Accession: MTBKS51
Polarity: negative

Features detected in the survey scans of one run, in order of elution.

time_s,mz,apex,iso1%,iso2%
394,162.986,1.0e1,-,-
395,225.128,9.1e0,-,-
396,179.110,3.1e0,-,-
396,118.991,1.1e1,-,-
396,125.934,5.1e0,-,-
396,752.423,4.1e0,-,-
397,183.008,1.3e1,-,-
397,173.868,1.3e1,-,-
398,178.978,1.1e1,-,-
398,827.313,1.0e1,-,-
398,262.868,9.9e0,-,-
398,179.107,8.1e0,-,-
399,645.282,5.1e0,-,-
400,134.988,1.1e1,-,-
401,112.985,7.1e0,-,-
401,130.896,4.3e0,-,-
402,114.938,8.1e0,-,-
402,535.057,7.3e0,-,-
402,508.121,3.0e0,-,-
403,122.899,5.1e0,-,-
404,925.361,5.1e0,-,-
404,103.917,1.5e1,-,-
405,146.938,1.8e1,-,-
405,162.983,1.6e1,-,-
405,190.930,9.1e0,-,-
405,101.935,8.1e0,-,-
405,489.072,3.0e0,-,-
406,173.870,1.3e1,-,-
406,102.950,3.5e1,-,-
406,123.901,1.1e1,-,-
407,125.933,5.1e0,-,-
407,103.923,1.7e1,-,-
408,114.932,8.4e0,-,-
408,176.852,5.1e0,-,-
408,352.869,7.1e0,-,-
408,128.936,5.1e0,-,-
409,112.986,8.1e0,-,-
409,115.920,2.9e1,-,-
410,117.927,1.6e1,-,-
410,173.875,1.3e1,-,-
411,145.933,1.4e1,-,-
412,125.872,1.7e1,-,-
412,162.832,6.1e0,-,-
413,178.976,1.2e1,-,-
413,751.397,8.1e0,-,-
413,162.979,8.1e0,-,-
413,535.284,3.0e0,-,-
413,118.996,6.1e0,-,-
414,103.918,1.3e1,-,-
414,114.949,5.1e0,-,-
414,218.871,9.1e0,-,-
415,206.976,2.3e1,-,-
416,134.987,9.4e0,-,-
416,187.849,8.1e0,-,-
417,183.014,1.7e1,-,-
417,125.872,1.7e1,-,-
417,118.990,8.9e0,-,-
418,173.869,1.2e1,-,-
419,125.927,9.8e0,-,-
419,144.920,9.1e0,-,-
419,152.904,5.1e0,-,-
419,723.354,3.0e0,-,-
420,115.921,2.6e1,-,-
420,127.870,1.0e1,-,-
420,101.935,8.1e0,-,-
420,102.947,2.9e1,-,-
420,146.931,1.4e1,-,-
420,218.871,9.8e0,-,-
421,162.988,1.0e1,-,-
421,603.346,8.1e0,-,-
421,187.854,6.1e0,-,-
422,136.890,4.0e0,-,-
422,117.928,1.4e1,-,-
423,103.922,1.3e1,-,-
423,128.933,5.1e0,-,-
424,206.973,2.0e1,-,-
424,173.868,1.2e1,-,-
424,114.939,9.1e0,-,-
425,125.877,2.1e1,-,-
425,162.837,6.1e0,-,-
426,541.285,4.1e0,-,-
426,100.934,1.9e1,-,-
426,144.922,1.2e1,-,-
426,118.923,6.1e0,-,-
427,134.896,9.1e0,-,-
427,103.923,1.4e1,-,-
427,613.271,1.4e1,-,-
427,126.881,5.1e0,-,-
428,102.947,2.7e1,-,-
428,959.290,3.0e0,-,-
428,134.986,1.3e1,-,-
428,173.872,1.2e1,-,-
428,614.264,1.1e1,-,-
428,135.897,9.1e0,-,-
428,125.928,7.1e0,-,-
428,175.878,5.1e0,-,-
430,102.950,2.9e1,-,-
430,113.935,4.1e0,-,-
431,137.007,3.7e1,-,-
431,103.922,1.6e1,-,-
432,474.135,3.4e0,-,-
432,146.933,2.0e1,-,-
433,206.977,2.3e1,-,-
435,613.256,1.4e1,-,-
435,118.991,9.1e0,-,-
436,125.876,2.3e1,-,-
436,162.984,1.1e1,-,-
436,217.859,7.1e0,-,-
436,112.986,6.1e0,-,-
437,135.903,8.1e0,-,-
437,206.972,2.2e1,-,-
438,145.931,1.5e1,-,-
439,144.928,1.3e1,-,-
439,114.933,1.1e1,-,-
440,605.362,5.8e0,-,-
440,112.986,7.1e0,-,-
441,379.767,5.1e0,-,-
441,531.044,4.1e0,-,-
441,119.912,6.1e0,-,-
442,117.928,2.2e1,-,-
443,262.858,9.6e0,-,-
443,137.009,4.1e1,-,-
443,125.930,1.2e1,-,-
444,190.935,9.2e0,-,-
444,123.911,6.1e0,-,-
444,103.920,1.7e1,-,-
445,114.934,9.1e0,-,-
445,459.154,1.5e1,-,-
445,101.931,7.2e0,-,-
446,115.923,2.7e1,-,-
447,173.876,1.8e1,-,-
447,134.990,1.4e1,-,-
447,154.935,4.1e0,-,-
448,162.984,1.1e1,-,-
448,235.923,9.1e0,-,-
449,125.925,1.1e1,-,-
449,207.835,4.1e0,-,-
450,127.869,1.5e1,-,-
450,183.010,1.4e1,-,-
450,216.868,4.1e0,-,-
451,173.869,1.5e1,-,-
451,689.358,1.0e1,-,-
451,118.996,6.1e0,-,-
451,145.929,2.0e1,-,-
451,142.939,7.1e0,-,-
452,102.951,2.3e1,-,-
452,174.878,1.1e1,-,-
452,162.980,1.6e1,-,-
452,123.901,8.1e0,-,-
453,183.015,1.9e1,-,-
453,144.921,1.0e1,-,-
453,104.930,6.1e0,-,-
453,188.857,4.1e0,-,-
454,125.878,2.5e1,-,-
454,105.941,5.1e0,-,-
455,114.938,1.2e1,-,-
455,216.856,1.0e1,-,-
455,352.865,7.1e0,-,-
455,159.861,6.1e0,-,-
455,272.794,5.1e0,-,-
456,117.933,1.9e1,-,-
456,118.932,9.1e0,-,-
457,125.927,1.2e1,-,-
457,134.985,9.1e0,-,-
457,173.870,1.4e1,-,-
457,272.794,5.1e0,-,-
458,122.896,5.1e0,-,-
458,125.874,1.9e1,-,-
458,145.932,1.5e1,-,-
458,112.989,6.1e0,-,-
459,162.979,1.2e1,-,-
460,206.972,2.3e1,-,-
460,118.990,8.1e0,-,-
461,187.858,9.1e0,-,-
462,127.937,4.1e0,-,-
463,146.938,1.9e1,-,-
463,173.875,1.6e1,-,-
463,172.868,8.1e0,-,-
463,170.832,5.1e0,-,-
464,206.972,2.2e1,-,-
464,103.920,1.4e1,-,-
464,135.899,1.0e1,-,-
464,104.928,5.1e0,-,-
465,134.895,1.3e1,-,-
465,162.985,1.2e1,-,-
465,118.990,7.1e0,-,-
466,217.862,1.0e1,-,-
466,157.869,7.1e0,-,-
467,187.847,1.0e1,-,-
467,170.837,5.1e0,-,-
468,128.930,3.0e0,-,-
469,125.927,1.5e1,-,-
469,190.930,7.1e0,-,-
469,159.871,5.1e0,-,-
469,143.990,3.0e0,-,-
470,145.935,1.2e1,-,-
470,144.925,1.7e1,-,-
470,103.919,1.3e1,-,-
470,112.991,8.1e0,-,-
471,126.935,4.4e0,-,-
